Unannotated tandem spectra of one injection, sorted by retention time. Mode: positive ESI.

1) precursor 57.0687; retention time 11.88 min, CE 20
Big peaks: 44.317 47.252 47.738 53.930.

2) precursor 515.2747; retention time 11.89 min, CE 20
Big peaks: 515.273 339.250. Mid-size peaks: 304.145 259.146 293.183 222.186 245.145 333.239 334.112 317.181 424.856 232.187 298.946 301.156 231.169 465.346 177.056 305.876 499.289. Small peaks: 159.028 306.688 340.283.

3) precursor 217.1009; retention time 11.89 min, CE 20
Big peaks: 107.098 55.938 43.017 209.972 72.935 67.053 203.018. Mid-size peaks: 59.080 123.017 178.114.

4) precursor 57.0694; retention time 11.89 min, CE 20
Big peaks: 46.854 49.660.

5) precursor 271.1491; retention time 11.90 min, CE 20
Big peaks: 61.040 45.033 166.951 254.245 165.090 209.082 55.053 147.116 133.098. Mid-size peaks: 43.460 45.574 50.570 50.980 57.168 63.840 72.968 85.514 88.528.

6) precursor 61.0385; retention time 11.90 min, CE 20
Big peaks: 40.996 45.115 54.643.

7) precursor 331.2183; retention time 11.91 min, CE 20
Big peaks: 136.043 207.112 331.219 57.070 57.076 269.186 121.098 238.160. Mid-size peaks: 114.135 193.033. Small peaks: 142.171 224.808 249.187 291.691.

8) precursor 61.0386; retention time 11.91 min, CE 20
Big peaks: 42.080 47.741 52.083 59.273.

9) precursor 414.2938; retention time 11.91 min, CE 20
Big peaks: 271.145 107.082 133.084 161.138 136.045 147.115 277.174 73.027 181.099. Mid-size peaks: 228.126 239.126 250.079 172.121 227.125. Small peaks: 59.018 116.974 122.012 163.031 223.279 265.321 285.191 324.832.

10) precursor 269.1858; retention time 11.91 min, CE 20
Big peaks: 117.068 57.051 157.099 213.161 70.955 77.037 223.028 212.122 215.079 61.039. Mid-size peaks: 53.036 160.116 223.059 151.003. Small peaks: 150.081 225.917 54.052 106.867 173.886 180.176 237.825 249.289.

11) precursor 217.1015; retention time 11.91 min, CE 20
Big peaks: 56.941. Mid-size peaks: 69.098 80.114 83.894 85.991 135.885 151.932 152.844 192.132 213.951.

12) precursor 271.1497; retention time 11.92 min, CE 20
Big peaks: 254.244 56.048 109.099 133.098 201.084 79.051. Mid-size peaks: 55.053. Small peaks: 48.883 53.203 80.170 92.033 99.857 105.562 112.927.

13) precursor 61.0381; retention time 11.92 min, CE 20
Big peaks: 44.251 52.512 52.983 56.275.

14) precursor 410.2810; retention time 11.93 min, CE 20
Big peaks: 410.282. Mid-size peaks: 229.017 182.131 149.063. Small peaks: 173.091 131.046 184.072 368.153 170.114 43.053 128.098 209.801 142.175 183.951 191.018 237.159 258.808 274.923 277.836 289.098 292.327 345.974.

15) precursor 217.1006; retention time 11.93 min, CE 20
Big peaks: 147.114 160.074 128.062 200.198. Mid-size peaks: 68.985 74.901 152.056 172.201 196.007.

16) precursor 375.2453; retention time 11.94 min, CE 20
Big peaks: 375.245. Small peaks: 43.053 175.026 224.113 126.020 162.131 130.102 272.160 119.849 192.223 200.825 312.293 332.118 343.342.

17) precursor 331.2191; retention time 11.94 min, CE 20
Big peaks: 331.220 171.099. Mid-size peaks: 132.903 286.182 252.925 128.057 145.062. Small peaks: 97.003 129.917 186.190 243.050 289.890.

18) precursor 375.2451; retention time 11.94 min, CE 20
Big peaks: 375.244. Mid-size peaks: 57.069. Small peaks: 320.186 184.888 155.082 340.146 231.096 242.024 328.157 197.131 296.131 295.091 357.202 52.999 51.918 135.966 179.068 200.914 219.090 290.966 342.271 355.772.

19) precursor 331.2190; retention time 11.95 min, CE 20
Big peaks: 331.218 121.967 128.982 57.070. Mid-size peaks: 203.141 269.080 104.055 302.120. Small peaks: 101.868 172.087 192.921 241.289.

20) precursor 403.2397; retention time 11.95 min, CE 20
Big peaks: 403.239 145.098 344.083 130.953 276.092 343.170 227.094 384.120 288.977 95.084. Mid-size peaks: 319.138 349.179 243.094 345.036 52.050 55.952 108.089 188.977 237.965 247.307 318.181 350.356.

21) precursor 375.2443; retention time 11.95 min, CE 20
Big peaks: 375.244. Small peaks: 71.083 125.056 316.115 193.000 214.006 135.007 284.255 356.178 151.988 358.244 44.938 72.944 118.965 124.921 125.137 161.953 188.011 196.884 208.760 270.735 292.835.

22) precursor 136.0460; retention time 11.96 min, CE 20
Big peaks: 53.996. Mid-size peaks: 53.036 88.008 98.932.

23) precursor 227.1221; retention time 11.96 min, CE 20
Big peaks: 154.156 45.037 107.080. Mid-size peaks: 83.082 76.016 126.094 128.830 143.155 224.280.

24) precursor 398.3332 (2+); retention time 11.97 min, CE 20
Big peaks: 57.069 71.084 184.069. Mid-size peaks: 43.053 45.031 55.053 69.068 118.920 139.038 166.058 122.066 147.079 320.194 149.096 400.336 166.091 478.327 262.246 237.219 264.268 124.998 147.409.

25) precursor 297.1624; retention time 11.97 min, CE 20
Big peaks: 297.164 211.057 81.031 237.032. Mid-size peaks: 250.059 280.231. Small peaks: 40.943 55.037 70.901 78.947 152.925 219.802 231.785 241.861 249.110 252.973.

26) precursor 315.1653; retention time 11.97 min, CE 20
Big peaks: 271.180 167.115 209.128 315.164. Mid-size peaks: 55.053 99.028 158.092 274.072 131.961. Small peaks: 79.893 97.897 109.850 177.025 179.068 184.047 287.875 291.755 294.770 305.860 307.357 309.986.

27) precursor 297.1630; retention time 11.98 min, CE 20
Big peaks: 297.163 55.052. Mid-size peaks: 149.960 110.963 143.085 114.959 135.078 71.085 159.113 141.067 281.139 178.004. Small peaks: 71.927 119.059 149.989 157.989 186.945 230.733 235.200 242.820 260.738 291.691.

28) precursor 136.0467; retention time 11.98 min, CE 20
Big peaks: 90.925 93.965 112.153 112.860.

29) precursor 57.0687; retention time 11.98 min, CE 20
Big peaks: 41.518 43.195 44.212.

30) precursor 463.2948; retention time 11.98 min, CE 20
Big peaks: 463.299 181.099. Mid-size peaks: 45.032 327.219 355.144 137.055 188.111 263.734 359.171 446.280. Small peaks: 80.971 153.201 173.194 192.154 214.816 224.808 251.742 303.052 358.754 379.982 398.141 405.191.

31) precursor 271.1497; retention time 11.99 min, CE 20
Big peaks: 45.032 56.057. Mid-size peaks: 176.113 116.104 133.083 128.057 236.194 55.055. Small peaks: 145.908 148.017 152.060 153.984 168.086.

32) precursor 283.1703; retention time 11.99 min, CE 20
Big peaks: 45.032 69.067 43.053 96.072 109.099. Mid-size peaks: 67.988 135.069. Small peaks: 57.512 59.581 62.808 85.406 96.726 100.300.

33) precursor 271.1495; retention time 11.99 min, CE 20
Big peaks: 91.051 95.086 80.946 131.082 210.964 255.247. Mid-size peaks: 195.113 122.104 128.103 43.052 53.037. Small peaks: 81.008 83.869 89.023 141.995 183.964 221.970 246.999 265.014.

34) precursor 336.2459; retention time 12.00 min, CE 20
Big peaks: 220.103 336.245 229.106 55.057 216.916 259.163 200.119. Mid-size peaks: 184.070 201.929. Small peaks: 317.351 129.974 166.120 199.027 226.792 271.144 319.284.

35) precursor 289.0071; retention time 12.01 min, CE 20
Big peaks: 185.093 194.034 242.244 189.169 209.050 69.071 183.112. Mid-size peaks: 210.054 161.106 186.865 186.377 41.856 50.847 57.308 69.140 71.834 75.574 76.085 98.695 99.584 127.336 190.484.

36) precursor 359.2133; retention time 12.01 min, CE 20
Big peaks: 79.052 341.167 109.100 130.049. Mid-size peaks: 184.073 55.067 211.130 131.080 190.074 60.070. Small peaks: 97.093 46.017 88.025 99.995 102.885 151.127 218.239 278.869 321.064 330.048 346.659.

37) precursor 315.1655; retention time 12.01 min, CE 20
Big peaks: 271.175 315.167 56.050 67.053 167.118. Mid-size peaks: 41.037 187.081 139.073 89.058 201.125 138.076. Small peaks: 87.243 109.927 82.529 89.486 89.751 104.843 109.138 139.133 151.162 151.974.

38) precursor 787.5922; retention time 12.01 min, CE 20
Big peaks: 184.071. Small peaks: 787.592 185.074 166.059 124.997 184.161 341.375.

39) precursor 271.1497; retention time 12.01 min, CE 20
Big peaks: 128.107 213.090 170.100 68.057 230.084. Mid-size peaks: 164.069 75.880 85.003 98.895 140.009 175.098 214.982 251.198 252.955.

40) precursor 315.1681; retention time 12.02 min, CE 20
Big peaks: 315.165 167.114 61.038 151.152 44.015 43.022 135.113 177.127 271.175 111.061 207.171. Mid-size peaks: 197.054. Small peaks: 40.987 49.024 62.044 107.036 158.875 197.228 203.130 206.784 233.016 281.859.

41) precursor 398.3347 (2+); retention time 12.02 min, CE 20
Big peaks: 184.072 45.032. Mid-size peaks: 41.038 264.267 71.085 271.152 89.058 41.000 176.073 300.156 380.240 320.174 55.054 43.053 61.039 262.250 381.301. Small peaks: 183.101 184.088 229.153 119.015 289.210.

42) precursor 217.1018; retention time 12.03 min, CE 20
Big peaks: 174.058 81.068 115.052 143.088. Small peaks: 91.054 97.975 130.164.

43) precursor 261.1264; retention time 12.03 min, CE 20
Big peaks: 261.127. Small peaks: 63.943 88.008 102.889 109.941 131.855 158.068 225.973 232.796.

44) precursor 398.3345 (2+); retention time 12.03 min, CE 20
Big peaks: 45.033 184.070 57.069 41.038 61.038 43.054. Mid-size peaks: 111.114 253.225 55.053 124.999 168.101 264.262 150.111 262.251 165.090 71.072 114.104 297.073 478.320 122.067 127.146 73.027.

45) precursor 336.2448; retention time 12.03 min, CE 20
Big peaks: 114.949 232.134 141.091 54.041 175.074 165.085 125.093. Mid-size peaks: 231.131 47.947 80.055 92.043 141.935 176.002 177.968 181.792 224.054 229.755 306.917.

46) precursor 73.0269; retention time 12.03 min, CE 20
Big peaks: 43.394 52.665 65.671.

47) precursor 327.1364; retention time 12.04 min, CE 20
Big peaks: 45.033. Mid-size peaks: 43.054 56.059 61.039 262.200 89.060 147.118 57.068. Small peaks: 207.065 281.132 148.082 253.063 57.052 133.093 283.127 184.102 227.832 283.258 40.191 44.052 61.375 249.766.

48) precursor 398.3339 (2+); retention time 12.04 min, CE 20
Big peaks: 124.998 264.263 45.033 184.071 43.053 71.086 149.084. Mid-size peaks: 165.086 203.157 208.133 183.187 127.146 181.141 125.997 44.049 57.068 193.118 327.189 137.058 209.119 217.115 73.027.

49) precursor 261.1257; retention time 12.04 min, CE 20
Big peaks: 55.935 261.127 53.038 141.125 183.112. Mid-size peaks: 55.021 141.955. Small peaks: 64.889 101.918.

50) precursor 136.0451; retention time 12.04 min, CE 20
Big peaks: 50.369 41.367 54.050 55.455 64.767 83.579 84.791 97.288 102.822 104.923 108.783 119.954.

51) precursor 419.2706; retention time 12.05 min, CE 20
Big peaks: 419.272. Mid-size peaks: 69.067 372.266 411.320 71.049 123.042 184.984 236.989 153.071 232.199 340.148 376.152 127.073 339.114 361.122 217.029 237.984 116.051 343.820. Small peaks: 114.837 66.931 72.949.

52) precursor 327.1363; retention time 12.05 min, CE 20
Big peaks: 45.032 194.112. Mid-size peaks: 200.111 201.089 271.176 173.135 225.072 223.093 283.166. Small peaks: 43.973 47.973 187.786 197.208 215.794 241.880 287.737 314.719.

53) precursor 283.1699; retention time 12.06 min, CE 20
Big peaks: 45.033. Mid-size peaks: 57.068 57.032 43.019 41.038 55.053 56.047 117.068 238.875 225.166. Small peaks: 265.245 176.988 74.035 78.457 80.552 91.859 93.700 101.906 111.210.

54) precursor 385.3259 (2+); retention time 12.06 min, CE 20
Big peaks: 194.303 71.091 351.156 43.018 239.159 123.041 154.975 166.058 184.071 263.249. Mid-size peaks: 262.251 331.221 368.103 165.829 164.446 44.955 94.041 98.445 121.003 129.820 131.848 148.846.

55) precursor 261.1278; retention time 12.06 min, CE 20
Big peaks: 177.109 205.191 233.151. Mid-size peaks: 136.986 261.125 203.771. Small peaks: 103.947 151.050 152.844 230.270.

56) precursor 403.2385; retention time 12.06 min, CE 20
Big peaks: 403.236 43.052 55.056. Mid-size peaks: 82.064 339.083 334.232 159.113 237.088 237.868 342.114 261.988 237.888 125.091. Small peaks: 264.958 68.972 108.980 184.090 355.084 392.111.

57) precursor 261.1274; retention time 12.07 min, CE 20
Big peaks: 261.127. Mid-size peaks: 140.948 56.948 185.128 55.054 133.102 113.973. Small peaks: 64.890 137.830 198.905 257.777.

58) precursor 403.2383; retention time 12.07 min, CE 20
Big peaks: 403.238 121.100 97.099 91.051. Mid-size peaks: 215.065 192.110 321.151 352.194 182.058 305.072 352.841. Small peaks: 62.015 70.005 78.101 89.879 147.929 211.823 220.873 259.299 270.296 292.029 316.305.

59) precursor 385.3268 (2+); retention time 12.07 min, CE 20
Big peaks: 55.053 110.057 184.072 368.386 57.070. Mid-size peaks: 148.280 62.799 45.895 46.785 50.039 62.124 67.838 71.266 76.377 81.617 87.481 122.961 123.408 126.104 137.016 137.620 139.894.

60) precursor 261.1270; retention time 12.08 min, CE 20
Big peaks: 261.128 248.055 50.015 84.086 107.082 200.079. Mid-size peaks: 253.165 141.954. Small peaks: 189.198 89.112 125.020 132.162 182.194 226.943 230.075 252.795.

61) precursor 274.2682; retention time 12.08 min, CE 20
Big peaks: 138.052 220.143 106.083 55.933 274.269. Mid-size peaks: 161.135. Small peaks: 43.959 50.966 51.015 83.112 94.934 98.932 101.035 115.864 125.935 191.805 192.097 206.856 266.205.

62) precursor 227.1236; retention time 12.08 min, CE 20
Big peaks: 166.022. Mid-size peaks: 41.267 59.233 79.395 88.045 94.542 95.835 128.474 137.476 172.401 174.853 184.288 192.642 223.645.

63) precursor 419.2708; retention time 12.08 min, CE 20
Big peaks: 419.270. Mid-size peaks: 138.096 127.034 125.000 46.994 335.179 67.052 363.842 218.033. Small peaks: 217.028 237.117 258.085 235.041 293.131 165.159 299.049 339.116 150.149 155.837 302.210 118.884 132.000.

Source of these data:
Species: Homo sapiens
Mass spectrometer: Bruker TIMS tof MS
Extract: untreated raw urine
Material: urine
Sample: factor: Metabolite peak Area; sample source: Urine
Title: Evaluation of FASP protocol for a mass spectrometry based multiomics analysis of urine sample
